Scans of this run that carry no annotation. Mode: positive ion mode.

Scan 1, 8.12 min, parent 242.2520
83.0865,34.1|95.0849,47.5|116.0287,31.7|121.1038,32.9|123.1141,48.8|123.1207,26.8|141.0730,28.0|142.0804,71.9|142.9025,26.8|143.0874,35.4|157.0873,31.2|157.1093,51.2|158.0491,50.0|172.0699,29.3|186.1161,43.9|187.1182,35.4|212.1039,52.4|214.1277,100.0|215.1043,26.8|215.1279,53.6|226.1654,29.3|228.1321,28.0

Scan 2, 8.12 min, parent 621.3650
230.1095,46.1|292.0956,88.4|343.1972,51.9|343.2102,72.7|361.2017,82.7|378.2010,73.0|384.8245,84.6|392.0951,55.7|408.2033,44.2|413.2345,76.9|436.2460,75.0|453.1255,48.0|504.2830,53.8|511.1721,59.6|516.1863,48.0|516.2989,48.0|522.0756,57.7|539.9988,100.0|542.0032,86.5|557.1916,42.3|572.8152,48.0|604.2902,51.9

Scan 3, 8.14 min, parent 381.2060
109.1006,36.6|123.0267,62.4|124.1090,44.2|139.0086,32.0|142.1194,48.7|183.0390,85.3|197.1679,33.5|208.0986,42.6|221.1044,59.4|231.0880,45.7|235.1706,32.0|237.2102,38.1|253.0823,32.0|256.1378,33.5|264.1897,33.5|265.1240,42.6|266.1913,38.1|278.1329,33.5|294.1856,35.0|299.1816,51.8|311.1678,62.4|341.1917,100.0

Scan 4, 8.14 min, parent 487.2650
100.1165,62.3|113.0240,39.6|180.1024,41.5|187.1461,62.3|205.0912,49.1|232.1350,39.6|243.0459,39.6|277.9949,39.6|291.1458,77.4|294.2815,43.4|303.1017,64.2|306.1533,43.4|341.2373,41.5|343.0860,81.2|350.1225,49.1|361.7787,54.7|393.0963,67.9|401.1635,49.1|409.7552,67.9|417.2557,73.6|425.0470,56.6|451.2766,100.0

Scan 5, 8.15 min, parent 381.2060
121.1015,32.8|146.0784,52.2|149.0271,38.8|207.0679,73.1|207.1141,67.2|208.0529,29.9|209.8609,46.3|225.1137,29.9|227.0533,35.8|245.2279,49.2|258.0756,53.7|261.1432,35.8|300.1768,31.3|317.2504,32.8|327.2377,46.3|328.2256,31.3|334.1643,40.3|337.2270,31.3|341.1662,100.0|341.2169,67.2|345.2521,73.1|381.2046,83.6

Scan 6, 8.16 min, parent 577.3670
208.1036,18.7|217.1223,22.4|259.1275,15.7|297.1786,21.6|298.0401,17.9|305.2093,24.6|321.2378,15.7|325.0309,15.7|335.1668,28.4|352.1481,17.9|399.2150,22.4|418.1841,19.4|435.2128,18.7|450.8301,17.2|456.1198,18.7|466.2231,47.8|478.9270,19.4|488.2125,32.1|497.2206,25.4|511.2400,16.4|547.8148,20.1|567.8599,100.0

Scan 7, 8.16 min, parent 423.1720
72.0849,100.0|153.0888,43.7|160.0372,27.5|161.1321,63.7|184.0161,28.7|215.0605,28.7|221.1772,30.0|235.0953,33.7|245.1560,41.2|247.8827,41.2|269.2019,66.2|280.1013,65.0|281.8279,58.7|304.1599,27.5|379.0173,37.5|383.1646,57.5|383.1815,27.5|406.2021,28.7|406.2603,27.5|406.2998,36.2|406.3560,63.7|423.1677,41.1

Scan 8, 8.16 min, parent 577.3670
191.1342,49.1|196.1383,47.3|236.1243,36.4|273.1578,43.6|275.0225,38.2|275.1023,36.4|280.1257,52.7|291.0811,43.6|292.1996,36.4|299.1680,43.6|305.1462,43.6|307.1765,56.4|314.1480,40.0|328.9023,36.4|350.2318,54.5|361.7170,100.0|377.2667,40.0|421.9329,72.7|473.2259,54.5|498.1608,58.2|533.2720,89.1|560.2846,43.6

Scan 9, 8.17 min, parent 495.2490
131.0512,13.6|139.0836,13.1|171.0840,13.1|180.0705,18.1|183.1595,13.6|195.1317,23.6|231.0583,15.6|231.1167,10.6|246.1412,12.6|271.1185,17.6|362.9746,18.6|377.2637,12.1|381.2244,12.6|387.2082,100.0|387.2230,77.4|388.2306,35.7|393.6693,16.1|407.2091,20.6|409.8763,17.1|451.3355,15.1|458.2069,11.1|463.3185,11.6

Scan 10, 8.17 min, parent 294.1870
85.0730,49.2|95.0859,67.7|97.0753,100.0|107.0587,84.6|109.1037,46.2|119.0860,50.8|128.0497,55.4|131.0846,40.0|151.1096,41.5|169.0652,41.5|190.1677,52.3|193.0844,61.6|195.0999,58.5|197.1027,56.9|199.0412,67.7|201.2483,50.8|208.1269,73.8|222.0910,66.2|251.1594,43.1|276.1735,63.1|279.1942,43.1|280.0592,50.8

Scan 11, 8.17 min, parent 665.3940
219.1099,47.5|339.1509,52.5|358.2159,52.5|366.8530,60.0|369.1902,52.5|375.9432,52.5|391.1894,47.5|401.1691,67.5|414.1376,77.5|436.2143,60.0|443.1945,50.0|462.1479,50.0|483.1826,57.5|484.2478,75.0|517.7486,77.5|520.3442,77.5|549.4096,52.5|562.1493,67.5|583.0109,100.0|583.9997,50.0|625.9943,62.5|659.4981,75.0

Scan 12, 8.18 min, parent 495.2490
81.0723,10.8|111.0817,7.0|147.0018,8.7|154.1622,7.3|185.1294,7.0|208.1690,8.2|259.1155,6.7|297.0801,7.0|320.3936,11.4|339.1265,9.6|340.2440,8.2|350.1200,10.5|386.2207,9.6|387.2154,44.9|388.2061,7.3|404.2769,8.5|454.1691,7.0|455.1488,12.5|457.1956,7.6|460.3329,9.3|478.2501,14.9|495.2548,100.0

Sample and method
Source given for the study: cover crops
Preparation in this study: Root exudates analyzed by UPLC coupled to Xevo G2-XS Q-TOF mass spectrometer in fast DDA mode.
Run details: material: root exudate
Title: CoverCrop RootExudates LCMS/MS DDA
